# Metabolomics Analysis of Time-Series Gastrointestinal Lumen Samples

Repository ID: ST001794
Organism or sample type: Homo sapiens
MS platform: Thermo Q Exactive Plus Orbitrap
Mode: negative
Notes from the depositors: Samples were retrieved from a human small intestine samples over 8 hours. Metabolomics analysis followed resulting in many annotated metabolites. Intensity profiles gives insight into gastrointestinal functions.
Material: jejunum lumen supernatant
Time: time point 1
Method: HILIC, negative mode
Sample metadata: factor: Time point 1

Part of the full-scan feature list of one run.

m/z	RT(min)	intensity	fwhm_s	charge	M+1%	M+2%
133.013	11.26	1.7e5	2	-	-	-
102.947	11.27	2.6e5	2	-	-	-
154.973	11.27	1.7e5	24	-	-	-
128.876	11.28	2.2e5	4	-	-	-
102.955	11.28	6.6e4	9	-	-	-
124.039	11.32	5.3e4	16	-	-	-
116.927	11.33	6.3e4	4	-	-	-
96.968	11.33	1.6e5	11	-	-	-
133.013	11.33	1.4e5	2	-	-	-
134.874	11.33	5.6e4	30	-	-	-
128.876	11.34	2.1e5	3	-	-	-
61.987	11.34	6.2e4	36	-	-	-
152.977	11.36	1.3e5	15	-	-	-
75.007	11.36	8.3e4	15	-	-	-
133.013	11.37	1.4e5	4	-	-	-
128.876	11.37	2.1e5	1	-	-	-
128.973	11.37	6.3e4	16	-	-	-
89.023	11.38	2.8e5	8	-	-	-
102.947	11.39	2.7e5	6	-	-	-
78.957	11.39	6.1e4	8	-	-	-
128.876	11.40	2.3e5	4	-	-	-
172.829	11.40	1.2e5	59	-	-	-
152.977	11.41	1.5e5	3	-	-	-
96.958	11.41	5.7e4	17	-	-	-
133.013	11.42	1.3e5	3	-	-	-
102.947	11.43	2.6e5	2	-	-	-
96.968	11.43	1.6e5	6	-	-	-
102.955	11.43	6.0e4	4	-	-	-
78.957	11.47	6.5e4	6	-	-	-
144.942	11.47	5.6e4	79	-	-	-
102.947	11.48	2.8e5	2	-	-	-
152.977	11.48	1.8e5	4	-	-	-
126.879	11.48	3.6e5	29	-	-	-
89.023	11.48	2.6e5	3	-	-	-
128.876	11.48	2.3e5	4	-	-	-
136.908	11.48	1.7e5	33	-	-	-
128.973	11.48	8.8e4	5	-	-	-
75.007	11.48	8.5e4	17	-	-	-
124.039	11.48	5.1e4	9	-	-	-
102.947	11.49	2.7e5	3	-	-	-
164.835	11.49	2.6e5	35	-	-	-
168.835	11.49	1.4e5	65	-	-	-
133.013	11.49	1.2e5	2	-	-	-
102.947	11.50	2.7e5	1	-	-	-
170.832	11.50	2.3e5	69	1	6	-
154.973	11.50	3.1e5	13	-	-	-
96.968	11.50	1.5e5	4	-	-	-
89.023	11.51	2.8e5	8	-	-	-
152.977	11.51	1.9e5	3	-	-	-
133.013	11.51	1.1e5	2	-	-	-
78.957	11.52	5.4e4	2	-	-	-
102.947	11.53	2.9e5	5	-	-	-
102.955	11.54	5.6e4	6	-	-	-
174.828	11.54	5.2e4	58	-	-	-
133.013	11.54	1.1e5	1	-	-	-
116.927	11.54	7.0e4	5	-	-	-
92.918	11.54	5.4e4	45	-	-	-
112.984	11.55	5.0e5	8	-	-	-
96.968	11.55	1.5e5	4	-	-	-
78.957	11.55	6.1e4	3	-	-	-
152.977	11.58	2.3e5	4	-	-	-
235.925	11.59	5.4e4	94	-	-	-
133.013	11.60	9.9e4	10	-	-	-
87.007	11.61	6.9e4	13	-	-	-
102.947	11.62	2.8e5	1	-	-	-
96.968	11.62	1.6e5	7	-	-	-
78.957	11.62	5.8e4	4	-	-	-
102.947	11.65	2.9e5	3	-	-	-
126.879	11.67	3.2e5	4	-	-	-
152.977	11.67	2.8e5	3	-	-	-
87.007	11.67	6.7e4	11	-	-	-
102.955	11.67	5.4e4	3	-	-	-
210.948	11.68	6.9e4	40	-	-	-
102.947	11.68	2.8e5	2	-	-	-
126.879	11.70	3.4e5	10	-	-	-
128.876	11.70	2.0e5	2	-	-	-
78.957	11.70	6.1e4	17	-	-	-
152.977	11.71	3.1e5	6	-	-	-
102.947	11.71	3.0e5	2	-	-	-
89.023	11.71	2.8e5	3	-	-	-
228.959	11.73	2.0e5	34	-	-	-
154.973	11.73	4.3e5	20	-	-	-
128.876	11.73	2.1e5	2	-	-	-
280.937	11.73	6.7e4	56	-	-	-
122.023	11.73	5.3e4	34	-	-	-
128.973	11.73	1.4e5	16	-	-	-
96.968	11.74	1.5e5	18	-	-	-
336.858	11.74	8.0e4	85	-	-	-
124.039	11.74	5.4e4	21	-	-	-
184.949	11.75	6.9e4	36	-	-	-
102.947	11.76	3.1e5	4	-	-	-
75.007	11.76	7.9e4	5	-	-	-
128.876	11.77	2.0e5	2	-	-	-
101.023	11.78	5.8e4	62	-	-	-
116.024	11.79	6.8e4	17	-	-	-
133.013	11.79	8.9e4	6	-	-	-
136.908	11.80	1.6e5	30	1	3	-
188.932	11.80	6.9e4	131	-	-	-
152.977	11.80	2.9e5	2	-	-	-
150.981	11.80	5.1e4	13	-	-	-
306.936	11.81	8.1e4	59	-	-	-
128.876	11.82	2.0e5	4	-	-	-
98.905	11.83	5.5e4	25	-	-	-
204.955	11.83	1.9e5	46	-	-	-
102.947	11.86	2.8e5	2	-	-	-
126.879	11.86	3.2e5	4	-	-	-
164.835	11.89	3.0e5	18	-	-	-
102.947	11.89	2.8e5	2	1	3	-
152.977	11.89	2.1e5	4	-	-	-
75.007	11.90	7.8e4	14	-	-	-
102.947	11.90	2.6e5	2	1	3	-
128.876	11.91	2.0e5	6	-	-	-
133.013	11.91	8.3e4	4	-	-	-
102.955	11.91	6.8e4	13	-	-	-
87.007	11.92	6.9e4	5	-	-	-
133.013	11.94	7.9e4	6	-	-	-
92.024	11.94	5.3e4	3	-	-	-
89.023	11.95	2.8e5	6	-	-	-
101.023	11.97	5.6e4	19	-	-	-
152.977	11.98	1.5e5	1	1	2	-
102.955	11.98	8.1e4	3	-	-	-
78.957	11.98	5.6e4	9	-	-	-
87.007	11.98	6.6e4	5	-	-	-
187.860	11.99	5.9e4	64	-	-	-
126.879	11.99	3.0e5	14	-	-	-
102.947	11.99	2.6e5	6	-	-	-
178.956	11.99	9.1e4	50	-	-	-
128.973	12.01	6.9e4	2	-	-	-
102.955	12.03	9.0e4	4	-	-	-
102.947	12.04	2.5e5	2	-	-	-
133.013	12.05	7.7e4	3	-	-	-
116.024	12.07	6.2e4	4	-	-	-
87.007	12.07	6.4e4	3	-	-	-
124.039	12.08	5.3e4	14	-	-	-
61.987	12.09	7.4e4	14	-	-	-
116.927	12.10	7.0e4	32	-	-	-
96.968	12.10	1.4e5	11	-	-	-
164.835	12.11	4.2e5	43	-	-	-
102.947	12.11	2.5e5	3	-	-	-
128.876	12.11	1.8e5	2	1	4	-
78.957	12.11	5.5e4	7	-	-	-
102.955	12.12	1.1e5	2	-	-	-
102.947	12.13	2.3e5	4	-	-	-
128.876	12.13	1.6e5	2	-	-	-
116.927	12.15	6.8e4	3	-	-	-
126.879	12.16	2.6e5	4	-	-	-
87.007	12.16	6.9e4	3	-	-	-
128.876	12.17	1.7e5	3	-	-	-
116.024	12.17	6.1e4	7	-	-	-
116.927	12.18	7.1e4	3	-	-	-
61.987	12.19	8.0e4	2	-	-	-
89.023	12.20	2.8e5	15	-	-	-
128.876	12.20	1.5e5	5	-	-	-
61.987	12.20	8.5e4	2	-	-	-
75.007	12.20	8.1e4	10	-	-	-
102.947	12.22	2.1e5	3	1	3	-
96.968	12.23	1.4e5	2	-	-	-
78.957	12.23	5.2e4	1	-	-	-
61.987	12.24	8.9e4	3	-	-	-
96.968	12.25	1.4e5	2	-	-	-
102.947	12.25	2.2e5	2	-	-	-
116.024	12.25	6.8e4	23	-	-	-
104.952	12.25	5.3e4	14	-	-	-
122.023	12.25	5.1e4	26	-	-	-
133.013	12.26	6.8e4	1	-	-	-
92.024	12.26	5.0e4	26	-	-	-
126.879	12.26	2.4e5	6	-	-	-
136.908	12.27	1.3e5	15	-	-	-
116.927	12.27	8.0e4	3	-	-	-
87.007	12.27	7.0e4	13	-	-	-
96.968	12.28	1.3e5	1	-	-	-
75.007	12.29	7.1e4	2	-	-	-
116.927	12.29	8.0e4	2	-	-	-
102.947	12.30	2.0e5	3	-	-	-
102.955	12.31	1.6e5	12	-	-	-
101.023	12.31	5.2e4	7	-	-	-
61.987	12.31	9.2e4	3	-	-	-
126.879	12.32	2.2e5	2	-	-	-
133.013	12.33	6.9e4	6	-	-	-
78.957	12.33	5.7e4	11	-	-	-
96.959	12.34	5.5e4	57	-	-	-
61.987	12.35	9.8e4	2	-	-	-
126.879	12.35	2.2e5	2	-	-	-
89.023	12.36	2.5e5	6	-	-	-
96.968	12.36	1.4e5	10	-	-	-
126.879	12.37	2.1e5	5	-	-	-
128.876	12.37	1.4e5	6	-	-	-
104.952	12.37	5.5e4	7	-	-	-
102.947	12.38	2.0e5	3	-	-	-
75.007	12.41	7.8e4	56	-	-	-
104.952	12.41	6.1e4	1	-	-	-
102.955	12.41	1.9e5	5	-	-	-
146.937	12.41	5.3e5	2	-	-	-
128.876	12.41	1.3e5	5	-	-	-
102.947	12.44	1.9e5	4	-	-	-
87.007	12.44	7.1e4	19	-	-	-
89.023	12.45	2.8e5	25	-	-	-
126.879	12.45	2.1e5	1	-	-	-
61.987	12.45	1.1e5	3	-	-	-
78.957	12.45	5.4e4	4	-	-	-
104.952	12.45	6.5e4	3	-	-	-
96.968	12.46	1.4e5	3	-	-	-
146.937	12.46	5.2e5	1	-	-	-
126.879	12.47	1.9e5	1	-	-	-
104.952	12.47	6.3e4	1	-	-	-
126.879	12.48	1.8e5	2	-	-	-
102.955	12.49	2.0e5	3	-	-	-
146.937	12.49	5.0e5	2	-	-	-
102.947	12.49	1.8e5	4	-	-	-
146.937	12.50	5.0e5	5	-	-	-
65.013	12.50	5.7e4	1	-	-	-
128.876	12.50	1.1e5	4	-	-	-
136.908	12.52	1.1e5	4	-	-	-
78.957	12.52	5.4e4	3	-	-	-
96.968	12.52	1.3e5	3	-	-	-
126.879	12.53	1.8e5	1	-	-	-
61.987	12.53	1.2e5	4	-	-	-
326.902	12.53	8.2e4	82	1	7	-
126.879	12.55	1.8e5	1	-	-	-
102.947	12.56	1.7e5	2	-	-	-
78.957	12.56	5.4e4	2	-	-	-
128.876	12.57	1.1e5	5	-	-	-
65.013	12.57	6.2e4	4	-	-	-
126.879	12.57	1.8e5	1	-	-	-
78.957	12.57	5.4e4	9	-	-	-
61.987	12.58	1.0e5	1	-	-	-
102.955	12.60	2.3e5	3	-	-	-
102.947	12.60	1.7e5	1	-	-	-
61.987	12.61	1.2e5	2	-	-	-
136.908	12.62	1.2e5	24	-	-	-
126.879	12.62	1.8e5	4	-	-	-
258.915	12.62	1.2e5	101	-	-	-
94.923	12.63	7.9e4	18	-	-	-
102.955	12.65	2.4e5	2	-	-	-
128.876	12.65	1.0e5	1	-	-	-
394.889	12.66	5.7e4	68	-	-	-
146.937	12.66	4.5e5	3	-	-	-
101.023	12.66	5.5e4	38	-	-	-
102.955	12.66	2.4e5	3	-	-	-
92.926	12.67	1.2e5	20	-	-	-
126.879	12.67	1.7e5	3	-	-	-
102.947	12.67	1.5e5	1	-	-	-
96.968	12.67	1.4e5	9	-	-	-
61.987	12.67	1.2e5	5	-	-	-
128.876	12.67	1.1e5	4	-	-	-
65.013	12.67	8.6e4	9	-	-	-
222.849	12.70	8.4e4	77	-	-	-
94.923	12.70	9.1e4	4	-	-	-
102.947	12.71	1.6e5	3	-	-	-
96.968	12.71	1.3e5	3	-	-	-
119.945	12.72	5.1e4	25	-	-	-
61.987	12.72	1.3e5	5	-	-	-
146.937	12.72	4.4e5	2	-	-	-
128.876	12.73	1.0e5	2	-	-	-
78.957	12.73	5.3e4	8	-	-	-
87.007	12.73	7.1e4	6	-	-	-
146.937	12.74	4.3e5	1	-	-	-
126.879	12.74	1.7e5	6	-	-	-
65.013	12.74	9.7e4	2	-	-	-
116.024	12.74	6.2e4	17	-	-	-
96.959	12.75	6.6e4	38	-	-	-
92.926	12.76	1.5e5	6	-	-	-
128.876	12.76	1.0e5	1	-	-	-
94.923	12.77	9.7e4	2	-	-	-
146.937	12.78	4.1e5	2	-	-	-
94.923	12.78	9.9e4	1	-	-	-
65.013	12.78	8.3e4	2	-	-	-
128.876	12.78	9.6e4	2	-	-	-
96.968	12.79	1.3e5	6	-	-	-
164.835	12.79	4.6e5	13	-	-	-
126.879	12.79	1.6e5	2	-	-	-
94.923	12.79	1.1e5	1	-	-	-
158.845	12.79	1.0e5	129	-	-	-
65.013	12.81	7.6e4	1	-	-	-
128.876	12.82	9.1e4	1	-	-	-
102.947	12.82	1.4e5	7	-	-	-
94.923	12.82	1.0e5	1	-	-	-
87.007	12.83	6.2e4	2	-	-	-
220.852	12.83	1.1e5	78	-	-	-
133.013	12.83	6.7e4	39	-	-	-
102.955	12.83	2.7e5	5	-	-	-
94.923	12.84	1.1e5	1	-	-	-
65.013	12.84	8.6e4	6	-	-	-
128.876	12.85	9.1e4	1	-	-	-
94.923	12.86	1.1e5	2	-	-	-
92.926	12.87	1.7e5	8	-	-	-
240.910	12.87	1.2e5	119	-	-	-
230.881	12.87	6.1e4	100	-	-	-
132.866	12.88	3.8e5	10	-	-	-
164.835	12.88	4.4e5	5	-	-	-
96.968	12.88	1.2e5	4	-	-	-
87.007	12.88	6.6e4	6	-	-	-
146.937	12.89	3.6e5	1	-	-	-
102.955	12.89	2.9e5	4	-	-	-
140.985	12.89	5.1e4	7	-	-	-
116.927	12.89	1.5e5	30	-	-	-
94.923	12.90	1.1e5	2	-	-	-
116.927	12.92	1.6e5	2	-	-	-
96.968	12.93	1.2e5	4	-	-	-
146.937	12.94	3.7e5	4	-	-	-
102.947	12.94	1.3e5	2	-	-	-
126.879	12.94	1.3e5	3	-	-	-
102.947	12.95	1.2e5	2	-	-	-
128.876	12.96	8.6e4	3	-	-	-
87.007	12.97	6.6e4	15	-	-	-
102.955	12.97	3.0e5	4	-	-	-
94.923	12.97	1.3e5	4	-	-	-
146.937	12.97	3.5e5	1	-	-	-
126.879	12.97	1.5e5	1	-	-	-
65.013	12.97	1.0e5	3	-	-	-
128.876	12.98	7.6e4	1	-	-	-
119.945	12.98	6.2e4	13	-	-	-
94.923	12.99	1.3e5	1	-	-	-
102.947	12.99	1.2e5	1	-	-	-
126.879	12.99	1.3e5	1	-	-	-
104.952	12.99	1.1e5	34	-	-	-
128.876	12.99	8.2e4	6	-	-	-
126.879	13.00	1.2e5	1	-	-	-
119.945	13.00	6.3e4	3	-	-	-
140.984	13.00	5.3e4	3	-	-	-
116.927	13.00	1.7e5	5	-	-	-
146.937	13.01	3.2e5	3	-	-	-
61.987	13.01	1.5e5	13	-	-	-
94.923	13.01	1.3e5	2	-	-	-
65.013	13.03	8.1e4	1	-	-	-
92.926	13.03	2.0e5	6	-	-	-
94.923	13.03	1.4e5	2	-	-	-
136.908	13.03	9.0e4	34	-	-	-
65.013	13.03	9.7e4	1	-	-	-
140.984	13.04	5.1e4	2	-	-	-
92.926	13.04	2.0e5	1	-	-	-
89.023	13.05	2.8e5	8	-	-	-
96.968	13.05	1.1e5	1	-	-	-
146.937	13.05	3.1e5	1	-	-	-
92.926	13.05	2.0e5	1	-	-	-
116.927	13.06	1.9e5	4	-	-	-
65.013	13.06	9.2e4	1	-	-	-
96.968	13.07	1.1e5	1	-	-	-
164.835	13.08	4.2e5	11	-	-	-
132.866	13.08	3.8e5	12	-	-	-
102.955	13.08	3.3e5	2	-	-	-
92.926	13.08	2.1e5	2	-	-	-
126.879	13.08	1.3e5	5	-	-	-
248.959	13.08	7.9e4	77	-	-	-
102.947	13.08	1.1e5	3	-	-	-
102.955	13.09	3.1e5	2	-	-	-
126.879	13.09	1.1e5	1	-	-	-
102.947	13.10	1.0e5	2	-	-	-
65.013	13.10	7.4e4	2	-	-	-
126.879	13.11	1.1e5	1	-	-	-
102.955	13.12	3.1e5	1	-	-	-
92.926	13.13	2.2e5	2	-	-	-
116.927	13.13	2.0e5	3	-	-	-
119.945	13.13	6.5e4	7	-	-	-
146.937	13.13	2.8e5	2	-	-	-
126.879	13.13	1.2e5	1	-	-	-
65.013	13.13	1.1e5	1	-	-	-
102.947	13.13	9.7e4	1	-	-	-
128.876	13.14	7.2e4	10	-	-	-
116.024	13.14	6.5e4	16	-	-	-
101.023	13.14	5.1e4	7	-	-	-
126.879	13.14	1.2e5	3	-	-	-
116.927	13.15	2.0e5	1	-	-	-
65.013	13.16	1.1e5	1	-	-	-
89.023	13.16	2.7e5	3	-	-	-
102.955	13.16	3.2e5	1	-	-	-
92.926	13.16	2.4e5	3	-	-	-
65.013	13.17	1.3e5	1	-	-	-
104.952	13.17	1.1e5	8	-	-	-
116.927	13.17	2.2e5	2	-	-	-
102.947	13.17	9.4e4	2	-	-	-
92.926	13.18	2.4e5	1	-	-	-
96.968	13.18	1.1e5	1	-	-	-
164.835	13.18	4.4e5	6	-	-	-
146.937	13.18	2.8e5	1	-	-	-
140.985	13.19	6.0e4	9	-	-	-
119.945	13.19	7.0e4	4	-	-	-
116.927	13.19	2.1e5	1	-	-	-
96.968	13.19	1.1e5	4	-	-	-
65.013	13.20	1.0e5	2	-	-	-
116.927	13.20	2.2e5	1	-	-	-
102.947	13.21	9.5e4	1	-	-	-
92.926	13.21	2.5e5	3	-	-	-
94.923	13.22	1.7e5	11	-	-	-
126.879	13.22	1.1e5	4	-	-	-
65.013	13.22	1.0e5	1	-	-	-
102.947	13.22	8.9e4	1	-	-	-
119.945	13.23	6.7e4	2	-	-	-
140.984	13.24	6.1e4	1	-	-	-
116.927	13.24	2.3e5	2	-	-	-
102.947	13.24	9.0e4	1	-	-	-
65.013	13.24	1.0e5	2	-	-	-
164.835	13.25	4.4e5	7	-	-	-
132.866	13.25	3.6e5	14	-	-	-
116.927	13.26	2.4e5	1	-	-	-
102.947	13.26	8.8e4	2	-	-	-
146.937	13.26	2.5e5	1	-	-	-
116.927	13.27	2.5e5	2	-	-	-
87.007	13.27	6.5e4	7	-	-	-
94.923	13.27	1.7e5	3	-	-	-
